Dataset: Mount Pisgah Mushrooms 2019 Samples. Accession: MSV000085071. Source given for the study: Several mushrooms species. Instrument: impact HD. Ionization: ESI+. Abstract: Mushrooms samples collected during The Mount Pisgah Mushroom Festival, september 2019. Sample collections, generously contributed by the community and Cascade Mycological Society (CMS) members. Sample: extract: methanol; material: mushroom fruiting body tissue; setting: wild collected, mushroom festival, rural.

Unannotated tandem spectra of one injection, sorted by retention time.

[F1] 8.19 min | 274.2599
88.0444 ... 10
102.0640 ... 7
105.0417 ... 7
106.0574 ... 9
184.9566 ... 7
191.0630 ... 10
203.0631 ... 8
230.1227 ... 8
256.2474 ... 21
274.2587 ... 100

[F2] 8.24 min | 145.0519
62.8950 ... 7
64.8952 ... 5
77.0065 ... 4
101.0100 ... 7
105.0150 ... 4
119.0236 ... 3
121.9398 ... 8
128.0230 ... 100
129.0222 ... 22
145.0514 ... 23

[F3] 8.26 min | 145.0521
62.8961 ... 8
77.0069 ... 3
101.0091 ... 3
121.9386 ... 5
123.9390 ... 2
128.0236 ... 100
129.0215 ... 24
130.0189 ... 5
131.9372 ... 7
145.0527 ... 24

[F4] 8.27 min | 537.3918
133.9934 ... 5
162.0274 ... 4
175.0142 ... 7
176.0434 ... 8
184.9582 ... 12
282.2648 ... 23
283.2706 ... 5
299.2961 ... 5
499.2686 ... 5
537.3931 ... 100

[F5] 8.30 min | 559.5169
80.9174 ... 3
123.0149 ... 4
132.9614 ... 3
162.0278 ... 8
176.0449 ... 10
177.0441 ... 3
184.9592 ... 9
346.9626 ... 3
557.4348 ... 9
559.5145 ... 100

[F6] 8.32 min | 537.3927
105.0404 ... 1
176.0440 ... 4
184.9589 ... 7
242.9294 ... 2
282.2643 ... 10
283.2640 ... 3
284.2771 ... 1
346.9626 ... 2
499.2712 ... 2
537.3914 ... 100

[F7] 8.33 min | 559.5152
158.9404 ... 4
162.0293 ... 4
176.0073 ... 4
176.0451 ... 8
184.9606 ... 9
185.9619 ... 4
346.9637 ... 4
557.4374 ... 5
557.4913 ... 6
559.5173 ... 100

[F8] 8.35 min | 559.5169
145.0490 ... 3
162.0240 ... 3
176.0439 ... 7
184.9602 ... 9
192.9869 ... 4
346.9550 ... 2
499.2965 ... 3
557.4389 ... 5
557.4985 ... 5
559.5153 ... 100

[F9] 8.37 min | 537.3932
105.0423 ... 4
162.0293 ... 4
176.0073 ... 4
176.0440 ... 14
184.9594 ... 10
256.2507 ... 5
281.2787 ... 6
282.2675 ... 14
369.1927 ... 5
537.3924 ... 100

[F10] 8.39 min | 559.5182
151.0517 ... 2
162.0285 ... 4
175.0113 ... 3
176.0433 ... 6
184.9580 ... 9
191.0093 ... 3
209.0615 ... 2
557.4299 ... 4
557.5006 ... 11
559.5165 ... 100

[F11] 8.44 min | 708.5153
176.0429 ... 17
439.1946 ... 17
495.2628 ... 76
496.2662 ... 22
551.3265 ... 100
552.3326 ... 47
607.3922 ... 90
608.3919 ... 62
663.4564 ... 83
664.4606 ... 38

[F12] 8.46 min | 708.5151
439.1940 ... 14
495.2599 ... 69
496.2654 ... 29
551.3297 ... 97
552.3275 ... 36
607.3925 ... 100
608.3890 ... 49
609.3936 ... 8
663.4567 ... 97
664.4595 ... 54

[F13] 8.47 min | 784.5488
105.0416 ... 62
122.0700 ... 100
123.0715 ... 16
124.0606 ... 23
184.0537 ... 35
495.2617 ... 16
551.3279 ... 29
607.3913 ... 28
608.3911 ... 15
663.4572 ... 35

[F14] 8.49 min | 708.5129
439.1960 ... 12
495.2619 ... 60
496.2644 ... 24
551.3282 ... 100
552.3292 ... 34
553.3369 ... 11
607.3909 ... 82
608.3967 ... 44
663.4564 ... 71
664.4591 ... 27

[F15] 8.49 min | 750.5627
88.0816 ... 53
495.2593 ... 70
496.2670 ... 16
551.3284 ... 98
552.3314 ... 36
607.3917 ... 100
608.3956 ... 41
609.3914 ... 14
663.4547 ... 91
664.4548 ... 45

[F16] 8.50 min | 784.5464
105.0412 ... 72
122.0699 ... 100
124.0621 ... 21
184.0545 ... 19
495.2654 ... 19
551.3268 ... 28
607.3893 ... 31
608.3942 ... 25
663.4543 ... 34
664.4573 ... 20

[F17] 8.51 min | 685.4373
683.4346 ... 2
685.4377 ... 100

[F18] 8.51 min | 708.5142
439.1950 ... 18
495.2613 ... 86
496.2653 ... 29
551.3262 ... 100
552.3314 ... 37
607.3901 ... 98
608.3920 ... 40
609.3959 ... 8
663.4549 ... 77
664.4584 ... 37

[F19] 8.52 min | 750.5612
88.0825 ... 49
495.2622 ... 64
496.2706 ... 15
551.3290 ... 87
552.3282 ... 29
607.3907 ... 100
608.3959 ... 41
609.3961 ... 11
663.4546 ... 88
664.4559 ... 38

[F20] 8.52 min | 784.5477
105.0413 ... 82
122.0703 ... 100
124.0608 ... 30
184.0535 ... 17
495.2619 ... 23
551.3293 ... 39
607.3892 ... 45
608.3943 ... 21
663.4542 ... 38
664.4542 ... 19

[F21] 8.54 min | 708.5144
439.1996 ... 10
495.2620 ... 100
496.2671 ... 37
551.3260 ... 82
552.3310 ... 31
553.3297 ... 9
607.3904 ... 87
608.3935 ... 41
663.4517 ... 73
664.4582 ... 29

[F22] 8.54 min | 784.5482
105.0416 ... 100
122.0699 ... 86
124.0603 ... 41
184.0533 ... 34
495.2560 ... 24
551.3289 ... 37
607.3901 ... 38
608.3937 ... 18
663.4555 ... 34
664.4536 ... 18

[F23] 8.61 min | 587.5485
123.0178 ... 2
133.9923 ... 3
160.9972 ... 2
162.0285 ... 2
176.0433 ... 8
184.9592 ... 4
216.9073 ... 2
242.9209 ... 3
295.9990 ... 2
587.5466 ... 100

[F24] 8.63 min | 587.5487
123.0145 ... 3
132.9602 ... 2
176.0428 ... 4
177.0451 ... 3
184.9600 ... 7
192.9869 ... 4
216.9038 ... 2
242.9208 ... 3
459.3240 ... 2
587.5483 ... 100

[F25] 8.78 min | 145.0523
62.8965 ... 15
64.8948 ... 6
74.9907 ... 3
101.0093 ... 6
121.9380 ... 9
128.0237 ... 100
129.0214 ... 18
130.0195 ... 5
131.9355 ... 6
145.0528 ... 41

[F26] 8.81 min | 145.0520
62.8961 ... 10
64.8945 ... 5
77.0061 ... 6
101.0089 ... 4
103.9267 ... 4
121.9401 ... 11
128.0237 ... 100
129.0241 ... 16
130.0165 ... 4
145.0517 ... 30

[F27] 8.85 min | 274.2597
80.9177 ... 7
88.0453 ... 14
102.0614 ... 6
184.9590 ... 12
191.0650 ... 10
254.2321 ... 14
256.2476 ... 19
274.2596 ... 100

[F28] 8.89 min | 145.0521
62.8966 ... 10
64.8942 ... 5
77.0086 ... 3
101.0098 ... 6
121.9390 ... 11
128.0240 ... 100
129.0223 ... 18
130.0213 ... 3
131.9363 ... 4
145.0515 ... 25

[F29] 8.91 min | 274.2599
67.0390 ... 9
117.0434 ... 5
155.0640 ... 6
160.0095 ... 5
191.0659 ... 6
231.1088 ... 5
233.1140 ... 5
254.2306 ... 7
256.2493 ... 22
274.2600 ... 100

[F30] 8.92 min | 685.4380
137.0303 ... 4
162.0255 ... 7
176.0436 ... 8
184.9608 ... 5
191.0102 ... 4
204.0484 ... 4
282.2728 ... 5
354.0058 ... 5
683.4379 ... 60
685.4372 ... 100

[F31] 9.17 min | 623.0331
216.9062 ... 7
393.9596 ... 10
413.9682 ... 11
415.9697 ... 9
455.9811 ... 14
475.9909 ... 16
477.9830 ... 20
540.0060 ... 78
558.0162 ... 26
623.0303 ... 100

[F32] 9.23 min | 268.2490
97.0732 ... 11
100.0843 ... 14
109.0770 ... 8
114.0982 ... 7
142.1339 ... 8
186.2027 ... 16
224.2205 ... 15
226.2351 ... 100
227.2379 ... 13
268.2480 ... 9

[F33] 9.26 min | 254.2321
69.0372 ... 11
83.0545 ... 8
97.0746 ... 9
123.0897 ... 9
128.1170 ... 7
172.0649 ... 10
210.2066 ... 10
212.2184 ... 100
213.2224 ... 19
254.2332 ... 30

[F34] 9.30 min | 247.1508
83.0290 ... 5
107.0320 ... 11
124.0605 ... 100
125.0630 ... 6
148.0637 ... 22
165.0914 ... 11

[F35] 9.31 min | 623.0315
331.9416 ... 8
393.9607 ... 14
413.9673 ... 9
455.9818 ... 16
475.9922 ... 17
477.9861 ... 30
540.0042 ... 77
541.0059 ... 9
558.0143 ... 26
623.0322 ... 100

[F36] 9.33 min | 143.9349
62.8962 ... 5
100.0822 ... 11
116.9450 ... 10
126.9441 ... 7
128.0237 ... 100
129.0232 ... 14

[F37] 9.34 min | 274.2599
70.0292 ... 4
88.0442 ... 6
102.0606 ... 4
106.0577 ... 7
115.9397 ... 4
254.2349 ... 12
256.2478 ... 13
274.2596 ... 100

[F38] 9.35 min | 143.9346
85.9094 ... 8
100.0867 ... 8
101.0102 ... 9
103.9293 ... 8
116.9451 ... 38
117.9518 ... 7
121.9396 ... 8
126.9410 ... 23
128.0239 ... 100
129.0205 ... 19

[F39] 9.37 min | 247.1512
118.9471 ... 7
120.9426 ... 5
124.0608 ... 100
125.0641 ... 11
133.9480 ... 7
135.9455 ... 10
136.9602 ... 10
138.9512 ... 6
145.9423 ... 10
148.0630 ... 23

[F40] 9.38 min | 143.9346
62.8947 ... 5
98.9298 ... 6
116.9452 ... 22
118.9408 ... 9
121.9390 ... 6
126.9415 ... 7
128.0233 ... 100
128.9401 ... 5
129.0210 ... 18
131.9380 ... 6

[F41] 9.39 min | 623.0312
393.9625 ... 14
413.9704 ... 11
415.9640 ... 10
455.9828 ... 11
475.9873 ... 17
477.9843 ... 31
540.0027 ... 81
541.0078 ... 9
558.0142 ... 26
623.0327 ... 100

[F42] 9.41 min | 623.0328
331.9436 ... 13
393.9626 ... 22
413.9680 ... 14
415.9684 ... 11
455.9813 ... 19
475.9890 ... 18
477.9842 ... 39
540.0043 ... 88
558.0148 ... 33
623.0318 ... 100

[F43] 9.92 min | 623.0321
331.9434 ... 12
393.9637 ... 20
413.9700 ... 11
415.9646 ... 13
455.9819 ... 16
475.9883 ... 22
477.9843 ... 37
540.0033 ... 86
558.0161 ... 28
623.0326 ... 100

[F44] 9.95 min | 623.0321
331.9422 ... 9
393.9625 ... 18
413.9669 ... 10
415.9670 ... 12
455.9827 ... 17
475.9886 ... 20
477.9847 ... 34
540.0037 ... 83
558.0152 ... 28
623.0315 ... 100

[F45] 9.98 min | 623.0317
331.9435 ... 9
393.9634 ... 19
413.9694 ... 14
415.9661 ... 12
455.9828 ... 15
475.9890 ... 19
477.9846 ... 32
540.0040 ... 86
558.0134 ... 27
623.0311 ... 100
